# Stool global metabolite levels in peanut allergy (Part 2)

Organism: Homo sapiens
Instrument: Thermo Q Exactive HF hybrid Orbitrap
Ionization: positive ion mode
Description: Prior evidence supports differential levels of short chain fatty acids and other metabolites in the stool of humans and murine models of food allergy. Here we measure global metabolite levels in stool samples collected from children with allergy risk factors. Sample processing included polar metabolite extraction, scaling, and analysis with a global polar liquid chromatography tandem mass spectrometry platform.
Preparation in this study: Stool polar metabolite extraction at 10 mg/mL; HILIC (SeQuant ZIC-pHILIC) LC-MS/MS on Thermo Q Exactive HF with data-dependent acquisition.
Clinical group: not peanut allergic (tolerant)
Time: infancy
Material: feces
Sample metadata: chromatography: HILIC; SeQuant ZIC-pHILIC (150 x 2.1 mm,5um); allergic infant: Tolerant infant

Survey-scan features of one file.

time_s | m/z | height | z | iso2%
935 | 131.1469 | 4.3e5 | - | -
935 | 171.1130 | 1.3e5 | - | -
938 | 131.0637 | 3.9e5 | - | -
938 | 104.1264 | 2.6e5 | - | -
938 | 104.0713 | 2.4e5 | - | -
938 | 152.1286 | 2.3e5 | - | -
938 | 130.6512 | 1.3e5 | - | -
940 | 153.1002 | 6.1e5 | - | -
940 | 97.9920 | 2.7e5 | - | -
940 | 261.2297 | 2.5e5 | - | -
940 | 131.5872 | 1.3e5 | - | -
941 | 130.7900 | 2.1e5 | - | -
941 | 131.4477 | 1.9e5 | - | -
942 | 121.0653 | 1.9e5 | - | -
944 | 261.2269 | 3.3e5 | - | -
944 | 130.7631 | 3.2e5 | - | -
944 | 171.1497 | 1.3e5 | - | -
944 | 168.9458 | 1.3e5 | - | -
945 | 131.1724 | 4.3e5 | - | -
945 | 75.1005 | 2.9e5 | - | -
945 | 104.0882 | 2.7e5 | - | -
945 | 131.4746 | 2.7e5 | - | -
945 | 180.1014 | 1.6e5 | - | -
945 | 115.0888 | 1.5e5 | - | -
945 | 265.1876 | 1.4e5 | - | -
945 | 175.1082 | 1.2e5 | - | -
946 | 130.7617 | 4.7e5 | - | -
946 | 131.0642 | 4.2e5 | - | -
946 | 131.4759 | 4.0e5 | - | -
946 | 114.1142 | 3.5e5 | - | -
946 | 180.1023 | 1.8e5 | - | -
948 | 114.1135 | 3.8e5 | - | -
948 | 131.0632 | 3.3e5 | - | -
948 | 166.1078 | 3.2e5 | - | -
948 | 130.7897 | 2.0e5 | - | -
949 | 163.1333 | 1.9e5 | - | -
950 | 114.0699 | 3.6e5 | - | -
950 | 121.0648 | 2.0e5 | - | -
951 | 131.1024 | 3.4e5 | - | -
951 | 131.1007 | 2.5e5 | - | -
951 | 104.0712 | 1.7e5 | - | -
953 | 131.0649 | 2.7e5 | - | -
953 | 150.1128 | 2.1e5 | - | -
953 | 130.7633 | 2.0e5 | - | -
954 | 130.7617 | 4.1e5 | - | -
954 | 131.1723 | 3.9e5 | - | -
954 | 168.9464 | 1.9e5 | - | -
954 | 171.1495 | 1.4e5 | - | -
955 | 137.9838 | 2.0e5 | - | -
955 | 123.0408 | 1.9e5 | - | -
957 | 131.0918 | 6.6e5 | - | -
957 | 86.0971 | 1.8e5 | - | -
957 | 133.1186 | 1.2e5 | - | -
959 | 131.0907 | 6.9e5 | - | -
959 | 114.1140 | 2.0e5 | - | -
959 | 131.4477 | 1.3e5 | - | -
960 | 104.0712 | 2.9e5 | - | -
964 | 150.1130 | 3.0e5 | - | -
964 | 180.1022 | 2.3e5 | 1 | -
964 | 152.1284 | 1.9e5 | - | -
967 | 168.0297 | 1.5e5 | - | -
969 | 188.0898 | 2.0e5 | - | -
969 | 163.1334 | 1.4e5 | - | -
970 | 131.0919 | 3.5e5 | - | -
970 | 219.1695 | 2.1e5 | 1 | -
970 | 137.9843 | 1.9e5 | - | -
970 | 234.0760 | 1.9e5 | - | -
970 | 171.1497 | 1.7e5 | - | -
971 | 147.1131 | 6.4e5 | 1 | -
971 | 131.1459 | 2.8e5 | - | -
971 | 113.1079 | 2.4e5 | - | -
971 | 266.1138 | 2.3e5 | - | -
971 | 161.1291 | 1.6e5 | - | -
971 | 144.0483 | 1.5e5 | - | -
971 | 164.0675 | 1.4e5 | - | -
971 | 168.0296 | 1.3e5 | - | -
972 | 219.1710 | 3.5e5 | 1 | -
976 | 122.0718 | 5.6e5 | - | -
978 | 188.0898 | 3.1e5 | - | -
980 | 89.1080 | 6.4e5 | 1 | -
980 | 134.1180 | 3.9e5 | 1 | -
984 | 122.0719 | 6.4e5 | - | -
984 | 163.1333 | 2.2e5 | 1 | -
984 | 86.0971 | 1.9e5 | - | -
985 | 104.0712 | 6.6e5 | - | -
985 | 234.0778 | 2.7e5 | - | -
985 | 171.1496 | 2.0e5 | - | -
985 | 148.0973 | 1.4e5 | - | -
990 | 104.0712 | 7.1e5 | 1 | -
990 | 213.1435 | 2.0e5 | - | -
990 | 213.0989 | 1.6e5 | - | -
990 | 202.9224 | 1.3e5 | - | -
993 | 97.9920 | 2.6e5 | - | -
993 | 227.1593 | 1.3e5 | - | -
995 | 146.9808 | 2.5e5 | - | -
997 | 236.1842 | 6.7e5 | - | -
999 | 234.0781 | 1.9e5 | 1 | -
999 | 204.1542 | 1.5e5 | - | -
1001 | 89.1080 | 5.3e5 | - | -
1006 | 130.0867 | 2.0e5 | - | -
1009 | 97.9920 | 2.4e5 | - | -
1009 | 137.9846 | 2.0e5 | - | -
1010 | 138.0619 | 1.4e5 | - | -
1010 | 121.0408 | 1.3e5 | 1 | -
1012 | 118.0657 | 2.5e5 | - | -
1012 | 86.0971 | 1.7e5 | - | -
1012 | 91.0549 | 1.5e5 | - | -
1014 | 152.0921 | 7.4e5 | - | -
1014 | 123.0409 | 1.8e5 | - | -
1014 | 181.1056 | 1.5e5 | - | -
1015 | 172.1452 | 1.3e5 | - | -
1016 | 103.0548 | 2.7e5 | - | -
1018 | 163.1335 | 2.3e5 | - | -
1019 | 121.0415 | 1.4e5 | - | -
1022 | 203.1511 | 1.7e5 | - | -
1022 | 138.1207 | 1.7e5 | - | -
1022 | 121.0892 | 1.5e5 | 1 | -
1023 | 194.1292 | 8.3e5 | - | -
1023 | 145.1340 | 3.9e5 | - | -
1023 | 146.1180 | 3.5e5 | - | -
1023 | 230.1509 | 2.5e5 | 1 | -
1023 | 161.1288 | 1.2e5 | - | -
1024 | 230.1489 | 1.9e5 | 1 | -
1027 | 236.1844 | 4.0e5 | - | -
1028 | 171.1496 | 1.5e5 | - | -
1031 | 103.0549 | 1.9e5 | - | -
1032 | 164.0675 | 1.2e5 | - | -
1035 | 138.1211 | 1.4e5 | - | -
1040 | 289.1493 | 1.8e5 | 1 | -
1040 | 169.0978 | 1.3e5 | - | -
1040 | 239.1378 | 1.2e5 | - | -
1041 | 86.0971 | 2.1e5 | - | -
1045 | 181.1057 | 2.7e5 | - | -
1045 | 167.1184 | 2.0e5 | - | -
1045 | 163.1334 | 1.9e5 | - | -
1045 | 187.1274 | 1.9e5 | - | -
1046 | 97.9920 | 2.8e5 | - | -
1050 | 289.1518 | 1.9e5 | - | -
1050 | 213.0992 | 1.6e5 | - | -
1051 | 70.0660 | 1.8e5 | - | -
1055 | 177.0876 | 1.6e5 | - | -
1056 | 155.0796 | 4.5e5 | 1 | -
1056 | 86.0972 | 1.9e5 | - | -
1056 | 177.0616 | 1.5e5 | - | -
1056 | 174.1242 | 1.2e5 | - | -
1058 | 357.2231 | 2.6e5 | 1 | -
1061 | 189.1603 | 2.2e5 | - | -
1061 | 357.2261 | 1.6e5 | - | -
1061 | 74.0608 | 1.5e5 | - | -
1063 | 103.0872 | 5.6e5 | - | -
1063 | 86.0608 | 4.6e5 | - | -
1063 | 70.0660 | 1.2e5 | - | -
1064 | 213.0990 | 1.3e5 | - | -
1066 | 97.9921 | 2.7e5 | - | -
1066 | 182.1028 | 1.8e5 | - | -
1068 | 242.1614 | 2.3e5 | 1 | -
1068 | 202.9220 | 1.4e5 | - | -
1069 | 89.1080 | 4.3e5 | - | -
1072 | 116.1075 | 2.7e5 | - | -
1073 | 139.0951 | 2.4e5 | - | -
1075 | 86.0972 | 2.2e5 | - | -
1077 | 234.0778 | 1.8e5 | - | -
1077 | 242.1618 | 1.8e5 | 1 | -
1081 | 202.9220 | 1.6e5 | - | -
1083 | 117.1027 | 5.6e5 | 1 | -
1083 | 100.0763 | 4.5e5 | - | -
1083 | 97.9920 | 3.0e5 | - | -
1083 | 234.0776 | 1.6e5 | 1 | 7
1085 | 86.0971 | 2.3e5 | - | -
1089 | 130.0866 | 5.1e5 | 1 | -
1089 | 90.0557 | 3.7e5 | - | -
1089 | 164.0673 | 1.6e5 | - | -
1091 | 319.1616 | 6.2e5 | - | -
1091 | 234.0776 | 1.7e5 | - | -
1095 | 171.1496 | 2.2e5 | 1 | -
1095 | 84.0815 | 1.9e5 | - | -
1097 | 144.1022 | 4.9e5 | 1 | -
1097 | 145.1340 | 2.3e5 | - | -
1098 | 137.9844 | 2.5e5 | - | -
1098 | 189.1351 | 1.6e5 | - | -
1100 | 171.1132 | 2.2e5 | - | -
1101 | 146.9808 | 2.6e5 | - | -
1102 | 97.9920 | 3.1e5 | - | -
1102 | 234.0777 | 1.4e5 | - | -
1106 | 133.5845 | 8.2e5 | - | -
1107 | 146.1180 | 2.0e5 | - | -
1110 | 181.1056 | 1.2e5 | - | -
1114 | 168.9464 | 5.6e5 | - | -
1114 | 303.1557 | 2.5e5 | 1 | -
1114 | 137.9843 | 2.4e5 | - | -
1114 | 179.1112 | 1.9e5 | - | -
1114 | 202.9220 | 1.7e5 | - | -
1117 | 303.1538 | 2.1e5 | 1 | -
1119 | 200.0897 | 6.9e5 | 1 | -
1123 | 76.0765 | 5.3e5 | - | -
1127 | 106.0869 | 1.5e5 | - | -
1127 | 202.9220 | 1.4e5 | - | -
1128 | 226.1550 | 2.6e5 | - | -
1128 | 137.9843 | 2.3e5 | - | -
1128 | 180.0450 | 1.3e5 | - | -
1131 | 95.0610 | 2.5e5 | - | -
1134 | 73.0849 | 4.7e5 | - | -
1134 | 266.1618 | 2.3e5 | - | -
1134 | 202.9223 | 1.3e5 | - | -
1141 | 226.1558 | 1.8e5 | - | -
1141 | 146.9809 | 1.8e5 | - | -
1144 | 234.0766 | 2.5e5 | - | -
1144 | 131.0901 | 1.7e5 | - | -
1145 | 147.0802 | 1.6e5 | - | -
1148 | 234.0778 | 2.9e5 | - | -
1148 | 147.0814 | 2.2e5 | - | -
1148 | 255.0962 | 1.4e5 | 1 | -
1149 | 151.6132 | 4.5e5 | - | -
1149 | 219.1703 | 4.0e5 | - | -
1150 | 147.0806 | 5.0e5 | - | -
1151 | 147.1451 | 4.3e5 | 1 | -
1153 | 147.0797 | 3.6e5 | 1 | -
1154 | 147.1452 | 5.1e5 | 1 | -
1154 | 132.1406 | 1.8e5 | - | -
1154 | 337.1802 | 1.7e5 | - | -
1154 | 149.1196 | 1.3e5 | - | -
1155 | 219.1708 | 4.1e5 | 1 | -
1155 | 213.0978 | 2.5e5 | - | -
1155 | 152.1109 | 2.2e5 | - | -
1155 | 171.1132 | 2.1e5 | - | -
1155 | 303.2153 | 1.6e5 | 1 | -
1155 | 255.0985 | 1.6e5 | - | -
1155 | 359.1657 | 1.5e5 | - | -
1156 | 358.2014 | 5.2e5 | 1 | -
1156 | 129.1027 | 4.9e5 | - | -
1156 | 293.2190 | 4.4e5 | 1 | -
1156 | 133.1106 | 2.8e5 | - | -
1156 | 359.1622 | 2.0e5 | 1 | -
1156 | 315.2016 | 1.7e5 | 1 | -
1156 | 116.0904 | 1.6e5 | - | -
1156 | 303.2123 | 1.4e5 | 1 | -
1157 | 236.1837 | 6.2e5 | 1 | -
1157 | 315.1987 | 1.9e5 | 1 | -
1157 | 337.1837 | 1.5e5 | - | -
1159 | 148.1102 | 6.0e5 | - | -
1159 | 136.0973 | 1.4e5 | - | -
1160 | 293.2172 | 5.5e5 | 1 | -
1160 | 137.1038 | 1.4e5 | - | -
1161 | 147.1454 | 5.4e5 | - | -
1161 | 214.0916 | 1.6e5 | - | -
1162 | 358.1990 | 5.9e5 | 1 | -
1162 | 174.1240 | 2.2e5 | - | -
1162 | 170.0986 | 1.5e5 | - | -
1167 | 152.1110 | 1.7e5 | - | -
1169 | 213.0990 | 2.5e5 | 1 | -
1169 | 174.1242 | 1.9e5 | - | -
1169 | 214.0905 | 1.6e5 | - | -
1170 | 146.9811 | 2.0e5 | - | -
1170 | 231.0685 | 1.3e5 | - | -
1175 | 231.0703 | 1.4e5 | - | -
1177 | 146.1181 | 5.3e5 | - | -
1179 | 99.0923 | 5.8e5 | - | -
1183 | 128.0710 | 6.5e5 | - | -
1184 | 100.0764 | 3.6e5 | - | -
1185 | 234.0779 | 2.3e5 | - | -
1185 | 213.0987 | 1.3e5 | - | -
1185 | 138.0919 | 1.2e5 | - | -
1190 | 123.0408 | 1.5e5 | - | -
1192 | 132.1024 | 6.6e5 | - | -
1192 | 131.1183 | 4.0e5 | - | -
1192 | 162.1129 | 2.2e5 | - | -
1193 | 212.1394 | 3.1e5 | - | -
1193 | 202.9219 | 1.5e5 | - | -
1194 | 103.1236 | 1.5e5 | - | -
1197 | 123.0409 | 1.4e5 | - | -
1203 | 212.1394 | 1.7e5 | - | -
1207 | 128.0711 | 2.2e5 | - | -
1212 | 175.0770 | 1.7e5 | - | -
1213 | 175.1597 | 1.3e5 | - | -
1220 | 116.0711 | 2.0e5 | - | -
1220 | 213.0987 | 1.6e5 | - | -
1221 | 176.1164 | 4.9e5 | 1 | -
1222 | 187.1192 | 3.0e5 | 1 | -
1222 | 128.1074 | 2.5e5 | 1 | -
1222 | 180.0447 | 2.2e5 | - | -
1222 | 184.1307 | 1.3e5 | - | -
1223 | 184.1243 | 4.7e5 | - | -
1223 | 197.1012 | 2.6e5 | 1 | -
1223 | 175.1618 | 2.0e5 | 1 | -
1223 | 213.0987 | 1.9e5 | 1 | -
1223 | 175.0788 | 1.4e5 | - | -
1223 | 212.1394 | 1.4e5 | - | -
1226 | 175.1601 | 1.5e5 | 1 | -
1231 | 175.0781 | 1.5e5 | - | -
1231 | 175.1618 | 1.3e5 | - | -
1233 | 244.1410 | 2.2e5 | 1 | -
1233 | 214.1302 | 1.6e5 | - | -
1235 | 244.1402 | 2.4e5 | 1 | -
1237 | 86.0971 | 3.0e5 | - | -
1238 | 130.0979 | 3.1e5 | - | -
1238 | 74.0608 | 1.8e5 | - | -
1242 | 127.0983 | 1.6e5 | - | -
1252 | 145.1703 | 1.9e5 | - | -
1252 | 123.0408 | 1.8e5 | - | -
1259 | 189.1349 | 2.9e5 | - | -
1265 | 123.0408 | 1.9e5 | - | -
1266 | 131.1183 | 4.9e5 | - | -
1266 | 212.1396 | 2.4e5 | - | -
1266 | 145.1340 | 1.7e5 | - | -
1266 | 226.1557 | 1.5e5 | - | -
1266 | 146.1180 | 1.5e5 | - | -
1275 | 213.0988 | 1.5e5 | - | -
1279 | 123.0409 | 1.8e5 | - | -
1288 | 123.0408 | 2.1e5 | - | -
1288 | 213.0988 | 1.4e5 | 1 | -
1307 | 213.0989 | 1.3e5 | - | -
1330 | 162.9294 | 1.8e5 | - | -
1330 | 234.0778 | 1.5e5 | 1 | -
1339 | 234.0779 | 1.3e5 | - | -
1345 | 148.1085 | 1.4e5 | - | -
1347 | 85.0768 | 5.3e5 | 1 | -
1347 | 137.9842 | 3.7e5 | 1 | -
1347 | 164.0672 | 2.1e5 | - | -
1347 | 88.0764 | 1.8e5 | - | -
1354 | 99.0923 | 2.1e5 | - | -
1361 | 213.0987 | 1.6e5 | - | -
1361 | 234.0777 | 1.4e5 | - | -
1365 | 145.1086 | 5.8e5 | - | -
1373 | 213.0987 | 1.7e5 | - | -
1392 | 234.0777 | 1.6e5 | - | -
1393 | 118.0979 | 7.5e5 | - | -
1408 | 145.1703 | 2.7e5 | - | -
1411 | 234.0776 | 1.4e5 | - | -
1417 | 101.0716 | 1.2e5 | - | -
1421 | 74.0608 | 1.7e5 | - | -
1425 | 177.1026 | 1.2e5 | - | -
1431 | 146.9807 | 3.2e5 | - | -
1433 | 123.0408 | 2.2e5 | 1 | -
1434 | 202.9219 | 3.7e5 | - | -
1435 | 213.0987 | 2.2e5 | - | -
1435 | 234.0777 | 1.9e5 | - | -
1438 | 74.0608 | 1.7e5 | - | -
1450 | 234.0777 | 1.7e5 | - | -
1454 | 74.0608 | 1.6e5 | - | -
1467 | 123.0408 | 1.9e5 | - | -
1472 | 97.9920 | 4.5e5 | - | -
1473 | 143.0400 | 1.6e5 | - | -
1473 | 130.0980 | 1.2e5 | - | -
1486 | 103.1235 | 8.3e5 | - | -
1497 | 172.0833 | 1.4e5 | - | -
1500 | 123.0408 | 1.3e5 | - | -
1502 | 74.0608 | 1.6e5 | - | -
1518 | 146.0928 | 1.8e5 | 1 | -
1521 | 81.0535 | 2.7e5 | - | -
1523 | 86.0971 | 7.3e5 | - | -
1523 | 213.0990 | 1.7e5 | - | -
1529 | 74.0608 | 1.6e5 | - | -
1548 | 234.9184 | 2.6e5 | - | -
1550 | 123.0408 | 1.2e5 | - | -
1556 | 143.0400 | 1.3e5 | - | -
1572 | 180.0883 | 4.1e5 | - | -
1574 | 163.0618 | 2.2e5 | - | -
1577 | 106.9720 | 5.3e5 | - | -
1577 | 234.0777 | 3.2e5 | - | -
1579 | 234.9184 | 3.6e5 | - | -
1581 | 116.0822 | 6.2e5 | 1 | -
1583 | 105.0428 | 3.5e5 | - | -
1589 | 143.0400 | 1.4e5 | - | -
1602 | 145.1703 | 1.9e5 | - | -
1613 | 74.0608 | 1.6e5 | - | -
1621 | 119.0400 | 1.8e5 | - | -
1622 | 164.0673 | 1.3e5 | - | -
1626 | 143.0399 | 1.9e5 | - | -
1626 | 202.9219 | 1.9e5 | - | -
1626 | 145.1703 | 1.7e5 | - | -
1626 | 234.0776 | 1.5e5 | 1 | -
1626 | 123.0408 | 1.5e5 | 1 | -
1632 | 143.0400 | 1.9e5 | - | -
1636 | 84.9119 | 3.7e5 | - | -
1636 | 184.9204 | 2.5e5 | - | -
1637 | 86.9093 | 1.3e5 | - | -
1641 | 200.8943 | 1.9e5 | - | -
1642 | 145.1703 | 1.4e5 | - | -
1658 | 276.8319 | 3.3e5 | - | -
1659 | 216.8681 | 3.7e5 | - | -
1660 | 338.8315 | 3.8e5 | 1 | 23
1660 | 238.8749 | 2.1e5 | - | -
1662 | 276.8311 | 3.5e5 | - | -
1662 | 232.8420 | 2.6e5 | - | -
1662 | 238.8759 | 1.7e5 | - | -
1662 | 153.9581 | 1.3e5 | - | -
1666 | 140.9179 | 1.8e5 | - | -
1670 | 153.9582 | 1.3e5 | - | -
1673 | 122.9459 | 2.1e5 | - | -
1689 | 200.8944 | 1.8e5 | - | -
1695 | 86.0971 | 3.3e5 | - | -
1698 | 184.9204 | 1.8e5 | - | -
1708 | 143.0400 | 2.3e5 | - | -
1716 | 74.0608 | 1.4e5 | - | -
1743 | 123.0408 | 1.8e5 | - | -
1771 | 123.0408 | 1.9e5 | - | -
